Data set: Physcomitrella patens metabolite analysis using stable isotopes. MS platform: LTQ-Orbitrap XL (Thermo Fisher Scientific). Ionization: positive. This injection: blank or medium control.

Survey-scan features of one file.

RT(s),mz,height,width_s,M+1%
456,197.980,5.1e3,48,-
456,885.450,4.2e3,25,-
456,252.972,4.2e3,164,-
456,451.238,4.1e3,20,-
456,280.936,3.9e3,102,-
456,286.274,3.9e3,177,-
456,232.191,3.8e3,46,-
456,142.976,3.5e3,41,-
456,247.943,3.3e3,30,-
456,372.201,3.3e3,36,-
456,534.270,3.1e3,18,-
459,613.330,1.5e4,97,-
459,482.251,1.1e4,48,-
459,192.043,8.6e3,40,-
459,167.032,7.7e3,28,-
459,130.008,5.7e3,36,-
459,876.272,5.1e3,122,-
459,874.275,4.6e3,38,-
459,319.188,4.5e3,41,-
459,631.149,3.4e3,23,-
461,669.364,1.6e4,205,19
461,586.311,8.8e3,46,-
461,696.361,6.7e3,92,-
461,237.011,6.1e3,56,-
461,446.055,6.1e3,56,-
461,453.235,5.9e3,54,-
461,361.026,5.2e3,184,-
461,559.292,5.1e3,41,-
461,912.468,4.6e3,46,-
461,714.181,4.5e3,25,-
461,581.127,3.3e3,20,-
461,910.472,3.2e3,15,-
464,336.039,5.1e3,176,-
464,133.927,4.1e3,232,-
464,752.396,4.0e3,74,-
464,578.175,4.0e3,36,-
464,145.990,3.2e3,59,-
466,280.004,9.2e3,79,-
466,590.305,6.2e3,48,-
466,176.959,5.7e3,278,-
466,276.897,5.1e3,95,-
466,804.415,4.0e3,31,-
466,353.029,3.8e3,23,-
466,289.237,3.5e3,18,-
466,238.154,3.4e3,36,-
469,222.951,1.4e4,439,-
469,204.985,1.2e4,457,-
469,131.930,1.0e4,593,-
469,297.015,7.2e3,149,-
469,194.042,6.6e3,43,-
469,149.961,6.2e3,26,-
469,210.131,5.4e3,43,-
469,694.365,5.0e3,89,-
469,669.343,3.7e3,48,-
469,258.886,3.7e3,26,-
469,261.009,3.7e3,18,-
469,643.350,3.6e3,31,-
469,334.332,3.5e3,41,-
469,901.295,3.4e3,18,-
469,188.636,3.2e3,304,-
471,304.892,1.7e4,538,-
471,224.948,4.9e3,416,-
471,155.116,4.0e3,188,-
471,350.916,3.8e3,43,-
474,277.009,6.9e3,46,-
474,294.863,4.8e3,506,-
474,725.377,3.7e3,64,-
477,386.034,7.5e3,294,-
477,342.300,3.7e3,310,-
477,383.908,3.3e3,20,-
479,232.985,7.7e3,28,-
479,282.999,6.1e3,69,-
479,208.980,5.2e3,121,-
479,443.215,4.5e3,400,-
479,262.178,4.1e3,64,-
479,395.901,4.0e3,121,-
479,506.311,3.3e3,74,-
479,259.050,3.2e3,26,-
482,303.884,7.8e3,98,-
482,232.974,5.8e3,31,-
482,154.116,5.2e3,46,-
482,204.159,3.7e3,28,-
482,182.982,3.2e3,20,-
484,236.939,5.3e3,382,-
487,187.959,4.1e3,36,-
487,279.126,3.5e3,51,-
487,255.243,3.1e3,31,-
489,874.275,3.9e3,54,-
489,244.191,3.3e3,72,-
489,150.014,3.2e3,28,-
492,175.090,3.4e3,15,-
495,187.133,3.7e3,72,-
495,128.107,3.6e3,23,-
495,188.622,3.1e3,162,-
497,202.180,5.6e3,69,-
497,578.088,3.9e3,38,-
497,578.191,3.2e3,20,-
497,173.154,3.2e3,33,-
500,176.928,4.7e3,134,-
502,156.966,3.8e3,116,-
